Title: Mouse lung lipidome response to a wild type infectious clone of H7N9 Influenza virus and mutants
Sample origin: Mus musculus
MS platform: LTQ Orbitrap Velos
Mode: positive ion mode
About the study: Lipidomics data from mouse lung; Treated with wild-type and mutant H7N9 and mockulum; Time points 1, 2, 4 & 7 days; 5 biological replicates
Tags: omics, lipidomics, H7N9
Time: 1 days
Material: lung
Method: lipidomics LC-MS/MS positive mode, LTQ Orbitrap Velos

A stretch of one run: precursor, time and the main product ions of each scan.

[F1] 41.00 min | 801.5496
[
203.092	5.7%
219.129	100.0%
560.286	4.1%
728.506	6.8%
783.770	17.8%
784.569	33.3%
]

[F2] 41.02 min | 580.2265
[
123.032	5.8%
137.087	8.7%
177.119	5.6%
184.069	11.3%
221.125	16.8%
267.330	8.5%
283.180	7.4%
371.096	100.0%
381.158	5.6%
445.075	81.8%
446.902	8.1%
449.525	5.6%
463.522	5.6%
475.129	14.0%
482.507	8.7%
490.280	5.7%
502.828	5.8%
504.474	6.0%
506.182	6.6%
517.445	39.4%
520.414	8.9%
535.532	52.4%
538.343	10.4%
561.285	8.7%
562.467	84.1%
563.385	22.9%
564.223	19.3%
571.919	6.4%
]

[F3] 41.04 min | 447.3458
[
83.095	5.5%
85.098	30.3%
99.045	21.5%
141.027	100.0%
148.997	4.9%
166.953	4.2%
289.053	85.4%
307.136	97.4%
]

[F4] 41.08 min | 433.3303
[
85.088	19.9%
99.118	10.3%
127.031	35.1%
141.051	50.3%
148.913	44.2%
275.059	100.0%
289.050	94.6%
293.101	14.1%
307.122	16.4%
320.861	11.1%
322.862	9.2%
415.324	4.0%
]

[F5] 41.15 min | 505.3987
[
127.168	11.4%
204.948	8.1%
207.147	12.7%
281.050	14.4%
282.190	11.5%
283.063	25.8%
293.275	7.5%
299.249	6.9%
307.169	8.0%
343.101	13.1%
349.333	6.6%
373.126	20.4%
375.322	21.6%
393.446	8.9%
395.037	7.0%
400.103	15.1%
404.444	9.4%
417.237	12.3%
423.385	6.3%
428.297	6.2%
441.471	7.3%
445.257	43.2%
459.392	23.4%
460.408	100.0%
470.218	8.7%
475.436	17.8%
487.571	74.3%
489.246	19.5%
]

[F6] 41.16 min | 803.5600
[
203.219	5.7%
219.118	100.0%
220.088	75.6%
221.093	18.0%
618.571	10.6%
729.316	5.4%
730.419	10.2%
785.022	5.4%
785.884	23.0%
786.540	59.8%
]

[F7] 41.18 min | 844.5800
[
184.116	4.4%
222.037	8.0%
339.332	6.6%
363.359	5.9%
625.530	5.2%
626.601	4.0%
627.729	5.6%
649.585	43.5%
650.868	4.3%
658.789	5.0%
659.627	100.0%
672.585	20.9%
743.426	7.4%
757.803	4.1%
781.546	10.0%
785.558	4.8%
788.575	5.8%
812.614	4.3%
826.622	20.8%
]

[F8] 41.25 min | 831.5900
[
184.041	7.2%
203.141	12.1%
204.090	8.2%
219.086	100.0%
220.046	85.1%
221.081	15.6%
281.059	8.7%
355.096	13.4%
447.331	4.2%
503.132	6.5%
561.436	4.8%
645.547	4.5%
646.541	46.9%
690.632	8.9%
730.570	6.2%
743.598	4.9%
744.552	10.3%
745.617	14.2%
771.528	8.1%
772.509	6.2%
773.531	5.2%
786.556	6.6%
787.591	6.7%
799.522	4.1%
813.592	28.2%
814.534	5.5%
]

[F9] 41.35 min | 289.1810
[
88.100	20.5%
97.121	7.7%
106.115	56.3%
107.041	21.4%
109.137	11.1%
130.110	9.9%
135.079	16.1%
170.161	11.8%
171.796	7.0%
183.104	14.8%
189.088	15.3%
191.172	15.6%
195.197	17.0%
203.257	15.9%
207.127	8.7%
219.232	14.8%
225.845	12.1%
226.945	7.1%
228.249	34.6%
229.156	28.3%
233.230	20.2%
243.223	38.6%
244.127	18.9%
253.210	11.3%
257.222	11.1%
261.282	7.5%
271.155	100.0%
272.258	57.1%
]

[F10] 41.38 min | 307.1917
[
99.128	12.3%
141.081	26.2%
148.977	100.0%
166.971	40.2%
289.137	27.2%
]

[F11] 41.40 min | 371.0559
[
128.975	11.4%
147.063	8.8%
194.962	19.6%
241.103	9.7%
259.111	43.5%
269.014	4.6%
294.956	13.0%
310.988	5.7%
328.913	100.0%
353.085	23.3%
355.049	49.0%
371.051	8.0%
]

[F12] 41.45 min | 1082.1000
[
573.095	12.1%
601.071	40.2%
1063.619	19.2%
1064.483	20.6%
1065.135	100.0%
1065.936	7.8%
]

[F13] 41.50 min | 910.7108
[
282.959	10.4%
285.028	6.7%
431.209	7.4%
447.050	6.3%
605.467	5.6%
623.483	7.7%
628.553	6.3%
647.550	6.4%
648.625	27.3%
649.531	28.1%
650.534	100.0%
651.514	8.2%
665.552	5.6%
725.630	23.1%
745.244	6.4%
765.517	16.9%
766.781	8.9%
770.583	10.2%
791.367	7.7%
811.703	8.8%
823.644	14.8%
825.558	5.9%
850.518	16.6%
852.581	7.6%
874.694	9.9%
875.656	7.9%
892.874	18.0%
893.818	19.5%
]

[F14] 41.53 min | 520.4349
[
151.116	9.4%
155.021	8.9%
202.083	9.9%
253.239	11.2%
280.894	10.3%
297.343	14.4%
306.352	15.2%
327.224	15.6%
346.277	10.6%
372.984	13.0%
390.245	15.3%
414.129	14.2%
419.175	15.6%
430.142	15.1%
432.363	10.5%
441.458	12.0%
443.712	8.8%
446.491	19.5%
447.325	22.8%
457.423	44.0%
460.393	9.1%
462.273	9.6%
464.495	13.8%
475.306	100.0%
502.495	97.0%
503.421	55.6%
504.242	14.7%
512.320	38.7%
]

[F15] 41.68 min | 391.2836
[
71.072	13.9%
113.089	33.8%
148.985	100.0%
167.011	19.6%
261.011	24.1%
279.120	93.0%
373.269	6.4%
]

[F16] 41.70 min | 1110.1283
[
500.828	44.5%
539.296	28.4%
541.293	32.6%
554.348	21.6%
591.397	40.8%
693.586	27.4%
761.889	21.9%
763.138	36.7%
788.569	37.2%
815.700	47.5%
816.706	46.4%
827.271	34.8%
853.712	33.8%
863.992	31.0%
873.376	25.5%
890.604	25.5%
906.643	34.1%
945.060	54.9%
950.565	23.1%
955.637	42.6%
964.572	35.0%
974.243	65.6%
979.660	34.4%
1050.493	28.8%
1065.890	33.6%
1076.972	57.0%
1080.550	45.4%
1091.773	100.0%
]

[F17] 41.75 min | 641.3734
[
194.968	100.0%
623.578	6.9%
624.532	4.1%
]

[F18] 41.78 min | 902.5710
[
286.994	100.0%
455.258	37.6%
456.422	14.4%
459.067	7.2%
469.430	41.6%
470.416	33.3%
597.625	6.7%
599.802	9.6%
603.584	26.5%
613.636	7.2%
620.366	8.4%
623.611	10.6%
642.679	15.7%
647.447	12.1%
717.608	23.7%
779.593	8.1%
782.588	8.0%
791.662	24.1%
800.610	17.8%
804.685	10.0%
814.878	13.0%
815.527	76.9%
816.642	27.2%
817.572	61.5%
857.711	11.1%
869.812	7.0%
884.716	49.8%
885.701	17.0%
]

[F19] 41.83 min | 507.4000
[
141.092	4.3%
155.074	18.2%
156.154	12.9%
225.004	8.9%
253.079	12.3%
283.036	7.0%
307.146	5.6%
308.208	6.6%
403.454	4.3%
433.349	6.1%
447.298	21.0%
448.429	21.6%
451.321	4.7%
461.450	39.2%
462.387	100.0%
471.530	10.3%
477.489	4.9%
489.418	67.9%
490.362	14.4%
491.197	6.7%
]

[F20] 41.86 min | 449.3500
[
85.112	29.7%
99.076	26.1%
100.081	17.4%
141.031	98.1%
142.063	78.0%
143.045	19.5%
149.984	4.5%
289.081	36.7%
290.113	90.7%
291.106	100.0%
307.112	7.7%
308.104	40.2%
309.146	54.8%
313.260	6.4%
431.385	9.9%
]

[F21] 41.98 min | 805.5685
[
93.069	4.4%
169.151	4.5%
184.073	100.0%
185.076	10.1%
198.866	5.0%
242.859	4.8%
286.962	17.9%
367.431	4.9%
424.402	4.8%
492.411	5.0%
496.396	4.6%
728.873	5.6%
]

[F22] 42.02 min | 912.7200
[
430.903	11.3%
575.473	15.0%
585.221	12.2%
624.646	29.7%
649.640	100.0%
652.634	60.7%
653.690	15.9%
681.588	14.6%
709.583	14.6%
727.682	44.5%
728.776	13.8%
771.403	13.6%
791.706	12.0%
792.593	78.1%
793.631	31.2%
809.983	14.6%
822.703	15.3%
825.396	15.2%
827.486	34.7%
828.412	14.3%
831.698	12.2%
849.602	38.0%
852.643	33.6%
853.523	18.0%
854.626	15.7%
894.564	65.2%
897.377	12.7%
912.714	50.4%
]

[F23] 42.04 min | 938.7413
[
345.023	24.5%
507.416	17.7%
527.525	17.0%
542.629	16.0%
575.634	16.8%
578.359	14.5%
591.458	22.2%
619.525	18.8%
621.955	15.0%
684.489	13.1%
701.655	21.4%
702.467	46.8%
704.424	20.2%
734.623	23.1%
750.679	20.4%
751.604	16.3%
792.649	100.0%
793.616	79.3%
798.653	16.1%
839.845	13.2%
851.614	13.4%
865.466	32.8%
875.448	28.6%
902.719	27.5%
903.436	13.3%
920.682	44.4%
921.641	20.2%
924.717	37.2%
]

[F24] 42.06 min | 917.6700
[
469.312	62.3%
470.308	100.0%
471.293	53.1%
]

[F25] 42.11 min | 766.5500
[
184.073	40.4%
313.274	4.4%
549.487	100.0%
625.522	6.3%
]

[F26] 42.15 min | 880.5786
[
258.112	13.5%
575.524	100.0%
576.678	6.1%
582.241	4.5%
623.551	45.5%
695.671	14.0%
779.604	28.0%
793.550	44.2%
822.659	8.8%
862.649	5.8%
880.568	6.3%
]

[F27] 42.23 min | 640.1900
[
223.063	34.7%
225.042	4.6%
281.051	38.6%
297.082	20.3%
299.061	43.6%
355.070	100.0%
371.101	6.1%
]

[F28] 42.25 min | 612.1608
[
149.045	22.3%
167.055	4.5%
221.083	29.7%
222.084	7.3%
223.064	43.1%
225.043	19.3%
239.094	10.5%
281.051	41.6%
283.048	11.4%
285.009	33.5%
286.009	9.9%
287.006	20.4%
299.061	53.4%
301.058	7.3%
346.971	4.2%
355.069	100.0%
356.070	28.5%
357.067	69.6%
402.981	14.5%
416.037	4.6%
417.035	8.7%
420.991	6.6%
]

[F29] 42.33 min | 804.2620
[
121.102	4.1%
124.999	5.8%
184.073	100.0%
185.076	6.1%
197.098	4.3%
222.011	4.9%
223.064	5.8%
225.043	4.1%
281.052	11.4%
285.010	6.3%
299.058	6.0%
333.917	5.1%
341.018	7.4%
355.069	22.3%
359.027	8.6%
385.273	5.4%
386.275	7.8%
432.485	4.1%
706.269	4.2%
]

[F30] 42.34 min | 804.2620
[
183.997	4.6%
207.014	4.1%
222.962	6.6%
266.971	6.4%
280.983	40.9%
297.016	13.5%
341.038	12.3%
355.084	42.4%
371.077	57.1%
385.337	6.8%
386.254	11.2%
389.062	6.6%
418.270	11.9%
419.352	13.9%
429.082	53.1%
445.091	46.5%
503.100	100.0%
519.098	22.1%
523.256	4.9%
524.261	4.5%
619.586	17.0%
740.275	6.6%
741.165	61.9%
785.623	22.3%
786.615	17.1%
]

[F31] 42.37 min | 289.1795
[
106.088	43.2%
109.092	5.9%
151.099	6.6%
161.046	7.3%
165.175	9.2%
171.139	6.9%
177.135	21.0%
179.211	9.0%
186.078	6.4%
188.127	4.9%
190.928	8.2%
203.090	7.6%
205.143	8.8%
207.072	8.9%
208.050	8.5%
215.213	23.7%
216.056	4.7%
225.047	5.9%
227.105	8.0%
229.134	9.5%
231.100	20.8%
244.235	5.5%
245.201	5.6%
247.278	22.7%
253.269	20.6%
261.199	7.7%
271.257	100.0%
272.309	19.8%
]

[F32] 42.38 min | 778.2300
[
280.969	7.3%
296.991	4.1%
355.014	7.8%
357.003	8.5%
371.059	12.4%
372.028	5.4%
373.029	11.4%
429.015	8.9%
430.122	7.2%
431.071	12.2%
445.033	8.4%
446.072	6.0%
447.156	11.5%
503.125	10.4%
504.103	11.6%
505.057	27.4%
521.166	7.8%
741.609	4.4%
743.086	100.0%
]

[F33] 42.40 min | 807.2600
[
184.045	11.6%
280.942	20.7%
282.169	14.7%
283.096	19.5%
356.049	13.0%
357.178	18.1%
371.140	12.5%
372.128	27.0%
373.062	23.5%
374.030	13.8%
429.137	12.4%
430.159	16.7%
431.151	17.2%
432.022	20.9%
445.165	11.5%
446.225	13.6%
447.111	11.5%
448.142	14.4%
503.226	18.2%
504.175	28.8%
505.052	45.6%
506.127	61.1%
522.224	18.1%
666.575	10.5%
742.797	19.9%
744.096	100.0%
788.684	11.8%
789.534	16.3%
]

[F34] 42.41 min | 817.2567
[
599.530	20.9%
600.493	100.0%
601.492	66.6%
633.627	14.6%
]

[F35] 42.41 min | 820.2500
[
176.992	5.5%
184.073	38.6%
195.003	100.0%
339.290	6.7%
447.339	5.8%
625.519	13.9%
626.519	4.1%
647.500	10.4%
648.504	6.4%
]

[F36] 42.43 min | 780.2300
[
184.063	4.6%
281.065	4.4%
299.258	4.5%
303.156	4.5%
356.100	4.0%
357.154	7.1%
372.136	6.0%
373.132	12.4%
375.070	4.9%
392.263	4.4%
431.116	12.0%
432.195	6.4%
433.118	5.2%
446.383	4.9%
447.148	7.8%
448.181	4.3%
449.191	4.9%
505.209	13.9%
506.252	6.2%
507.111	10.6%
521.217	5.4%
523.198	4.5%
562.449	6.1%
639.602	4.7%
721.538	7.7%
745.190	100.0%
762.020	5.2%
762.741	6.5%
]

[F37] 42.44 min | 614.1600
[
281.014	6.9%
283.076	7.9%
297.044	12.5%
298.104	5.2%
299.085	14.7%
301.051	4.5%
357.104	8.0%
373.106	7.9%
595.819	4.5%
597.053	100.0%
]

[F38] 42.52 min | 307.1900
[
85.115	22.2%
141.143	27.2%
148.957	100.0%
166.960	41.8%
289.119	34.1%
]

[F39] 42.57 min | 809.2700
[
183.998	18.7%
281.106	12.6%
283.049	29.3%
284.049	16.9%
357.058	17.3%
358.084	16.2%
373.059	23.6%
374.090	27.8%
375.108	14.4%
431.164	18.2%
432.158	24.5%
433.130	15.5%
434.154	16.4%
447.228	15.5%
448.157	27.6%
449.171	13.7%
450.155	13.9%
505.108	26.6%
506.108	47.6%
507.132	37.9%
508.137	42.7%
523.169	10.7%
623.545	36.9%
624.555	40.0%
637.586	12.2%
745.383	23.5%
746.202	100.0%
791.634	10.7%
]

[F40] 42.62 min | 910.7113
[
266.911	5.9%
303.062	5.5%
343.059	10.8%
356.013	7.9%
420.190	6.1%
431.184	7.3%
433.145	10.2%
565.641	7.3%
619.811	9.9%
624.808	6.5%
632.083	6.5%
648.589	6.5%
649.524	6.4%
650.540	13.1%
651.881	5.8%
673.304	7.4%
709.513	6.4%
725.752	10.0%
791.554	100.0%
792.563	14.9%
825.515	12.8%
826.604	7.9%
834.782	5.8%
847.508	10.7%
852.659	8.0%
878.609	6.8%
892.686	10.8%
893.671	13.4%
]

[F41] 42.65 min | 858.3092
[
207.998	5.9%
283.073	4.9%
598.593	7.0%
649.562	4.6%
651.662	7.8%
672.402	7.1%
673.587	100.0%
760.745	5.0%
770.619	12.0%
771.532	47.5%
840.646	14.8%
]

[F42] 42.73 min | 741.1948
[
184.078	23.8%
237.160	10.1%
279.192	13.6%
350.292	14.6%
439.315	11.3%
459.356	19.2%
485.367	10.1%
535.460	14.2%
556.355	15.0%
600.483	73.8%
611.421	11.4%
629.598	12.9%
630.850	12.6%
643.640	40.1%
653.294	27.7%
667.334	18.9%
677.543	24.7%
678.541	10.6%
681.527	98.6%
682.555	33.8%
683.416	16.4%
696.638	16.0%
697.759	15.8%
698.381	14.0%
699.217	19.5%
722.665	34.6%
723.566	100.0%
724.490	13.2%
]

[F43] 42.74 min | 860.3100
[
208.059	19.4%
503.441	8.0%
528.370	6.9%
554.396	7.9%
574.219	10.5%
575.596	8.6%
591.566	7.7%
600.599	34.1%
604.368	10.4%
619.578	9.1%
620.449	6.6%
653.626	15.4%
674.633	9.4%
675.623	100.0%
693.124	11.8%
743.148	9.3%
762.575	17.8%
772.613	26.1%
773.615	46.6%
774.232	6.7%
802.599	98.8%
804.128	6.8%
824.573	11.6%
828.684	6.9%
838.064	13.6%
841.566	7.8%
842.663	19.1%
843.711	11.7%
]

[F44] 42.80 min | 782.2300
[
183.957	43.6%
506.077	12.0%
507.109	27.4%
509.067	13.1%
641.567	19.7%
723.560	16.4%
746.496	21.4%
747.267	100.0%
764.631	11.8%
]

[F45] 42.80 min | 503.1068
[
147.066	9.8%
149.045	100.0%
167.055	19.2%
221.084	17.7%
239.094	9.1%
281.051	56.8%
299.062	68.9%
326.965	14.0%
341.018	7.7%
344.976	41.1%
359.028	10.5%
415.037	9.0%
]

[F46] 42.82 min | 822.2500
[
120.966	7.0%
184.073	100.0%
185.077	5.9%
195.002	14.3%
222.014	23.9%
223.016	6.4%
248.980	8.7%
438.674	4.6%
481.042	4.3%
595.932	4.3%
]

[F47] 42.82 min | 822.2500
[
183.964	37.8%
221.992	50.0%
371.089	8.3%
372.105	9.0%
483.316	12.2%
551.586	7.9%
575.508	24.1%
577.502	7.7%
584.292	8.2%
600.687	13.5%
622.553	13.3%
623.480	12.5%
625.571	8.4%
636.485	12.9%
637.512	39.0%
648.713	8.1%
649.619	68.5%
650.745	8.1%
720.573	12.9%
721.575	13.1%
724.386	7.5%
748.448	8.3%
762.521	13.3%
763.555	20.5%
779.564	21.1%
786.919	10.4%
804.610	100.0%
810.647	9.4%
]

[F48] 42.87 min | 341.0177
[
324.987	44.1%
341.018	100.0%
]

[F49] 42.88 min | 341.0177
[
281.278	6.5%
285.334	5.1%
299.195	4.4%
322.338	6.0%
323.267	12.6%
324.947	100.0%
325.950	12.5%
341.022	81.9%
]

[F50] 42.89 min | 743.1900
[
184.029	9.8%
194.988	19.5%
306.258	8.6%
337.263	7.6%
382.239	31.2%
383.305	42.4%
415.258	9.1%
482.455	10.4%
502.533	8.7%
525.314	7.0%
549.335	10.1%
558.585	13.6%
571.533	68.1%
589.505	9.1%
600.717	9.6%
601.654	25.7%
602.613	100.0%
618.780	7.2%
644.522	7.5%
645.683	20.5%
655.454	13.3%
684.579	31.8%
685.644	8.4%
687.499	8.6%
698.641	10.3%
709.558	7.1%
724.600	42.3%
725.572	38.9%
]

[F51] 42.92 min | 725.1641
[
333.324	12.3%
361.428	11.7%
364.236	56.2%
365.319	24.2%
405.339	10.9%
540.536	25.7%
541.476	11.1%
553.594	13.6%
563.230	10.4%
569.491	11.6%
583.602	11.5%
595.409	12.8%
599.558	12.8%
600.454	11.7%
601.561	16.0%
605.658	9.3%
626.859	16.5%
627.661	100.0%
638.443	9.1%
665.447	91.4%
666.586	91.2%
667.343	14.4%
679.546	12.1%
680.539	27.6%
681.749	10.0%
706.842	66.0%
707.752	60.3%
708.448	16.7%
]
